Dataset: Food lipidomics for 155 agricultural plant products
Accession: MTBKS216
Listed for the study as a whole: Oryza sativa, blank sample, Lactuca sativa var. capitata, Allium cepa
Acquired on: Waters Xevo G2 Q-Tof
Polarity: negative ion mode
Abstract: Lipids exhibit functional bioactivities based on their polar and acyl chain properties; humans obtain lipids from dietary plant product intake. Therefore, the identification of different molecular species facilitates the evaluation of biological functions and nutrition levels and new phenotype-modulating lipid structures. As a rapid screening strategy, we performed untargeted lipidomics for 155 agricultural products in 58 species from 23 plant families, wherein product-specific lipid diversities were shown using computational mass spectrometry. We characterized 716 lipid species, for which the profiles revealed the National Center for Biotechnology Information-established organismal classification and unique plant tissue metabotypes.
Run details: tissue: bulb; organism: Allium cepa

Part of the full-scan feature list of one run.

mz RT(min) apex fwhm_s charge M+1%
123.0587 13.99 1.9e2 4 - -
187.8592 14.00 4.1e2 4 - -
252.9987 14.00 2.8e2 2 - -
221.8440 14.00 4.4e2 2 - -
232.7678 14.00 4.4e2 2 - -
298.9968 14.00 3.2e2 5 - -
142.8815 14.00 3.1e2 2 - -
256.9545 14.00 2.0e2 3 - -
163.9114 14.01 2.6e2 2 - -
195.8091 14.01 2.4e2 4 - -
184.9196 14.01 2.2e2 4 - -
146.9399 14.02 2.0e2 2 - -
278.7358 14.03 2.6e2 3 - -
189.8567 14.03 3.3e2 5 - -
168.9071 14.03 2.2e2 3 - -
234.7616 14.04 2.0e2 1 - -
219.8446 14.04 4.4e2 4 - -
205.9384 14.04 1.9e2 1 - -
230.7643 14.04 4.9e2 2 - -
100.9316 14.04 2.9e2 2 - -
221.8409 14.05 4.0e2 3 - -
106.0398 14.05 4.2e2 1 - -
324.7132 14.05 2.6e2 4 - -
232.7672 14.06 3.5e2 1 - -
276.7361 14.06 2.6e2 2 - -
141.8689 14.06 2.3e2 3 - -
276.7443 14.06 4.6e2 4 - -
166.9088 14.06 2.8e2 2 - -
669.4571 14.07 2.8e2 3 - -
174.9537 14.08 3.1e2 1 - -
256.9573 14.08 2.9e2 2 - -
142.8831 14.08 2.6e2 2 - -
199.8110 14.08 2.2e2 2 - -
178.9777 14.08 3.2e2 1 - -
160.8445 14.09 3.6e2 2 - -
232.7635 14.09 4.3e2 4 - -
230.7658 14.09 1.8e2 2 - -
187.8565 14.10 1.9e2 3 - -
669.4414 14.11 2.4e2 2 - -
144.8827 14.11 2.2e2 4 - -
125.8742 14.11 2.2e2 3 - -
234.7619 14.11 3.8e2 2 - -
136.8651 14.12 2.7e2 3 - -
182.9529 14.12 2.1e2 2 - -
187.8613 14.13 3.7e2 3 - -
320.7134 14.13 3.0e2 3 - -
134.0351 14.14 2.1e2 2 - -
341.0524 14.14 2.3e2 2 - -
134.0414 14.14 2.2e2 2 - -
206.9739 14.15 4.6e2 4 - -
189.8587 14.15 2.2e2 3 - -
195.8128 14.15 1.8e2 3 - -
162.8411 14.15 2.7e2 4 - -
210.8945 14.16 2.4e2 2 - -
178.9765 14.16 2.2e2 4 - -
276.7423 14.16 4.6e2 2 - -
234.7596 14.16 3.9e2 4 - -
253.0007 14.16 1.9e2 2 - -
160.8409 14.17 5.9e2 2 - -
232.7666 14.17 3.3e2 2 - -
137.0067 14.17 2.7e2 2 - -
322.7165 14.18 3.8e2 3 - -
142.8834 14.18 2.5e2 5 - -
182.8366 14.20 2.1e2 2 - -
162.8375 14.20 2.0e2 1 - -
162.9847 14.20 2.0e2 2 - -
256.9527 14.20 2.9e2 3 - -
219.8463 14.21 3.8e2 3 - -
187.8617 14.21 3.7e2 4 - -
106.0400 14.22 2.0e2 3 - -
195.8108 14.23 4.4e2 4 - -
137.0105 14.23 2.1e2 3 - -
141.8690 14.23 1.9e2 1 - -
134.8668 14.24 5.7e2 3 - -
178.9790 14.24 2.5e2 2 - -
669.4429 14.24 1.9e2 3 - -
320.7147 14.24 3.5e2 1 - -
136.8647 14.24 3.0e2 3 - -
322.7145 14.24 5.4e2 2 - -
276.7401 14.24 3.4e2 2 - -
143.8642 14.25 3.8e2 1 - -
168.9083 14.25 2.4e2 2 - -
341.0453 14.25 2.9e2 2 - -
100.9342 14.25 2.8e2 1 - -
670.4681 14.26 2.6e2 2 - -
210.9496 14.26 5.7e2 3 - -
162.8414 14.26 3.7e2 2 - -
160.8422 14.26 3.3e2 3 - -
252.9982 14.26 2.5e2 4 - -
298.9969 14.26 1.8e2 2 - -
669.4371 14.27 1.9e2 2 - -
205.9366 14.27 2.2e2 2 - -
232.7700 14.28 2.5e2 1 - -
144.8814 14.28 3.5e2 2 - -
341.0509 14.28 3.0e2 3 - -
320.7138 14.29 3.1e2 2 - -
206.9715 14.29 3.2e2 3 - -
160.8466 14.30 3.7e2 2 - -
178.9781 14.30 3.5e2 2 - -
197.8118 14.31 2.8e2 2 - -
